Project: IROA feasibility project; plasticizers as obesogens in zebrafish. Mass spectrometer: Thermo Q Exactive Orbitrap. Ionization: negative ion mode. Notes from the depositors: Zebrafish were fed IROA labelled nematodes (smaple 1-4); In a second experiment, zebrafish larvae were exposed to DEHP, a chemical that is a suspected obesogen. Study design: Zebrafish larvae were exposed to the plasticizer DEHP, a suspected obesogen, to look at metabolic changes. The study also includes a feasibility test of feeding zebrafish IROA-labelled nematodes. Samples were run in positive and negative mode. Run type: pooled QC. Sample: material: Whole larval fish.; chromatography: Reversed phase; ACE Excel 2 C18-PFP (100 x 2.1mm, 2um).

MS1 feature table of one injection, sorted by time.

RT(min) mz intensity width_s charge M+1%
0.62 356.923 3.0e5 1 1 20
0.62 206.972 2.6e5 1 - -
0.62 340.946 1.6e5 1 1 26
0.62 222.934 1.5e5 1 - -
0.62 354.908 1.5e5 2 1 15
0.62 408.933 1.4e5 1 1 43
0.62 372.902 1.3e5 2 - -
0.62 284.918 1.1e5 1 - -
0.62 78.958 9.5e4 2 - -
0.62 422.897 8.7e4 1 - -
0.62 150.983 8.6e4 1 - -
0.62 268.940 7.1e4 1 - -
0.62 88.899 7.0e4 1 - -
0.62 152.978 6.5e4 2 - -
0.62 238.877 3.5e5 1 - -
0.62 292.937 2.5e5 1 - -
0.62 308.914 2.3e5 1 - -
0.62 229.872 2.1e5 2 - -
0.62 440.889 1.4e5 1 - -
0.62 492.898 1.4e5 1 - -
0.62 508.876 1.2e5 1 - -
0.62 238.891 1.0e5 2 - -
0.62 240.885 1.0e5 2 - -
0.62 217.882 9.0e4 1 - -
0.62 576.865 8.2e4 1 - -
0.62 209.893 8.1e4 1 - -
0.62 192.913 7.6e4 1 - -
0.62 270.867 7.6e4 1 - -
0.62 544.910 6.6e4 1 - -
0.62 352.910 6.4e4 1 - -
0.62 360.925 2.1e5 1 1 20
0.62 128.980 1.5e5 2 - -
0.62 560.890 1.0e5 1 - -
0.62 428.912 9.4e4 1 - -
0.62 496.902 9.1e4 1 - -
0.63 446.906 5.5e5 2 1 10
0.63 424.921 5.2e5 1 1 9
0.63 430.927 5.1e5 2 1 20
0.63 514.895 4.0e5 2 1 12
0.63 84.990 3.6e5 3 - -
0.63 224.963 3.3e5 2 - -
0.63 498.915 3.1e5 2 1 23
0.63 582.884 2.7e5 2 1 19
0.63 566.901 2.6e5 2 1 20
0.63 268.953 2.1e5 2 - -
0.63 650.869 1.7e5 2 - -
0.63 634.887 1.4e5 2 - -
0.63 702.878 1.2e5 1 - -
0.63 786.843 9.2e4 2 - -
0.63 770.869 7.6e4 1 - -
0.63 172.970 6.7e4 1 - -
0.63 290.934 3.7e5 4 - -
0.63 334.924 2.6e5 2 - -
0.63 358.922 2.1e5 2 - -
0.63 718.861 1.2e5 2 - -
0.63 854.830 9.7e4 1 - -
0.64 382.921 3.4e5 2 1 11
0.64 448.891 1.4e5 2 - -
0.64 797.835 7.5e4 1 - -
0.64 462.878 7.2e4 2 - -
0.64 789.849 6.4e4 1 - -
0.64 450.907 3.2e5 2 1 12
0.64 518.895 2.5e5 2 1 14
0.64 654.867 1.6e5 2 1 28
0.64 208.937 1.4e5 1 - -
0.64 178.957 1.1e5 2 - -
0.64 446.875 7.7e4 2 - -
0.64 598.856 6.8e4 1 - -
0.64 720.844 6.6e4 1 - -
0.64 390.893 4.5e5 1 1 7
0.64 458.881 3.7e5 1 - -
0.64 586.880 2.1e5 2 1 21
0.64 380.903 2.0e5 2 1 7
0.64 516.877 1.2e5 2 1 12
0.64 722.860 1.2e5 2 - -
0.64 790.850 1.2e5 1 1 37
0.64 98.955 1.2e5 1 - -
0.64 534.867 1.0e5 1 - -
0.64 232.935 1.0e5 1 - -
0.64 584.867 1.0e5 2 - -
0.64 338.878 9.5e4 1 - -
0.64 814.792 8.8e4 1 - -
0.64 858.837 8.3e4 2 - -
0.64 690.885 8.2e4 1 - -
0.64 755.859 8.0e4 1 - -
0.64 788.838 6.8e4 2 - -
0.64 456.863 6.7e4 1 - -
0.64 398.893 6.7e4 1 - -
0.65 672.856 5.4e5 1 1 17
0.65 740.848 5.0e5 1 1 13
0.65 792.857 4.7e5 2 1 13
0.65 808.837 3.9e5 1 - -
0.65 860.846 3.1e5 1 1 17
0.65 526.867 2.8e5 1 - -
0.65 876.827 2.4e5 1 1 25
0.65 594.855 2.2e5 1 - -
0.65 766.857 1.9e5 1 - -
0.65 928.842 1.6e5 1 - -
0.65 262.919 1.5e5 2 - -
0.65 944.810 1.5e5 1 - -
